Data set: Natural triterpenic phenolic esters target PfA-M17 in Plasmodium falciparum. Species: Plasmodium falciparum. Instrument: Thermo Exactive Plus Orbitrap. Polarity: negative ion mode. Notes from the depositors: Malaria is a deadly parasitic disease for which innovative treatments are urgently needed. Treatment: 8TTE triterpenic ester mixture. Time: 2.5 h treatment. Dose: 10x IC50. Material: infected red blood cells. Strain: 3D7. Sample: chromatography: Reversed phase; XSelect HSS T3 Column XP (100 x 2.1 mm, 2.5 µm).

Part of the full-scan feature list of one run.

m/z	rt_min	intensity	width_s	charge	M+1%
481.364	21.51	7.3e5	12	1	32
447.335	21.51	5.7e5	7	1	27
346.259	21.52	9.9e5	8	1	21
341.280	21.52	8.3e5	8	1	20
783.692	21.53	1.9e6	5	1	43
457.400	21.53	8.7e5	7	1	25
365.280	21.53	7.9e5	7	1	20
483.379	21.54	5.4e6	6	1	30
272.222	21.54	2.8e6	6	1	16
818.493	21.54	7.9e5	6	1	52
459.335	21.55	7.4e5	5	1	25
383.291	21.56	7.3e5	7	1	24
254.248	21.57	4.1e6	6	1	18
488.411	21.57	3.8e6	6	-	-
533.413	21.57	2.5e6	6	1	30
855.786	21.57	2.3e6	4	1	56
532.417	21.57	1.3e6	6	-	-
503.423	21.57	8.0e5	5	1	28
432.383	21.58	6.2e5	10	1	32
359.291	21.60	3.4e6	11	1	21
712.491	21.60	6.6e5	55	-	-
299.270	21.62	1.2e6	10	-	-
522.283	21.62	1.0e6	6	1	25
373.270	21.62	9.7e5	5	1	19
338.270	21.63	9.8e5	6	1	24
438.358	21.63	7.0e5	7	1	28
647.394	21.64	4.2e6	8	1	46
286.238	21.64	1.1e6	5	1	15
427.317	21.64	6.1e5	13	1	24
340.249	21.64	5.8e5	6	1	19
379.296	21.65	5.7e5	7	1	24
455.421	21.66	1.3e6	5	1	28
411.322	21.67	3.9e6	6	1	25
475.391	21.67	3.4e6	6	1	27
459.307	21.67	6.0e5	5	1	23
519.398	21.68	8.9e5	6	1	28
474.395	21.68	8.5e5	5	-	-
428.312	21.69	3.2e6	6	1	22
346.240	21.69	1.5e6	5	1	18
435.322	21.69	8.2e5	6	1	26
459.335	21.69	6.9e5	6	1	27
624.433	21.70	1.1e6	5	1	35
600.389	21.70	7.7e5	6	1	32
455.385	21.71	1.6e6	10	1	27
457.400	21.72	1.3e6	7	1	26
469.400	21.73	7.4e5	6	1	33
415.353	21.74	1.7e6	6	1	25
272.223	21.75	1.3e6	5	1	16
354.264	21.75	7.1e5	9	1	19
453.369	21.75	6.4e5	17	1	27
385.343	21.77	2.1e6	5	1	23
471.347	21.77	5.4e5	5	1	27
441.369	21.77	1.3e6	7	1	28
425.302	21.77	6.5e5	7	1	26
417.325	21.77	6.4e5	7	1	24
500.278	21.78	6.6e5	5	1	26
485.359	21.80	2.0e6	6	1	26
526.458	21.80	1.4e6	7	1	32
385.307	21.80	1.0e6	7	1	23
382.296	21.80	7.5e5	6	1	22
484.375	21.81	8.9e5	7	1	28
395.363	21.81	5.2e5	7	1	26
521.395	21.82	1.2e6	5	1	31
455.349	21.82	7.7e5	7	1	28
624.433	21.85	7.0e5	5	1	33
600.389	21.85	5.4e5	6	1	30
406.343	21.86	8.7e5	9	1	27
528.473	21.86	7.3e5	7	1	32
421.307	21.86	6.1e5	7	1	23
438.358	21.87	1.2e6	7	1	28
334.238	21.89	1.2e6	6	1	20
415.353	21.93	2.0e6	6	1	24
432.383	21.93	5.7e5	10	1	29
498.354	21.94	5.8e5	6	1	22
254.248	21.95	4.5e6	6	1	18
488.411	21.95	3.4e6	6	-	-
855.786	21.95	2.0e6	5	1	54
532.417	21.95	1.3e6	6	-	-
503.422	21.95	7.2e5	5	1	34
509.392	21.95	5.3e5	6	1	25
533.413	21.96	2.3e6	6	1	27
765.682	21.96	9.3e5	4	1	45
457.400	21.97	1.8e6	8	1	28
783.692	21.97	1.3e6	4	1	49
337.285	21.97	5.9e5	6	1	24
391.273	21.98	4.2e6	5	1	21
835.532	21.98	1.4e6	51	-	-
443.348	21.98	5.8e5	6	1	30
373.262	21.98	5.2e5	5	1	19
429.332	21.99	5.8e5	7	1	26
449.338	22.00	1.6e6	6	1	28
385.343	22.01	8.4e5	7	1	24
370.259	22.03	6.4e5	6	1	20
500.278	22.03	5.6e5	6	1	31
497.395	22.04	6.4e5	7	1	26
528.272	22.05	5.9e5	5	1	30
466.364	22.07	7.1e5	6	1	29
395.291	22.07	5.6e5	7	1	24
568.505	22.09	6.0e5	21	1	34
483.380	22.11	9.0e5	10	1	28
492.405	22.14	1.4e6	6	1	30
345.281	22.16	8.1e5	11	1	19
317.212	22.17	8.2e5	27	1	22
387.322	22.18	8.2e5	15	-	-
400.306	22.20	3.0e6	6	1	25
469.437	22.21	6.2e5	5	1	27
447.335	22.23	1.8e6	8	1	26
599.319	22.23	1.4e6	6	1	30
526.458	22.23	1.2e6	7	1	33
411.359	22.24	3.7e6	8	1	28
326.270	22.29	1.5e6	6	1	22
354.264	22.30	9.5e5	6	1	20
524.299	22.32	9.7e5	6	1	27
448.306	22.33	1.9e6	6	1	27
511.303	22.34	2.2e6	6	1	25
377.294	22.36	1.3e6	5	1	21
299.201	22.36	5.9e5	5	1	22
445.320	22.41	7.4e5	6	1	29
469.364	22.43	2.3e6	6	1	27
386.291	22.43	5.1e5	8	-	-
466.364	22.46	6.1e5	6	-	-
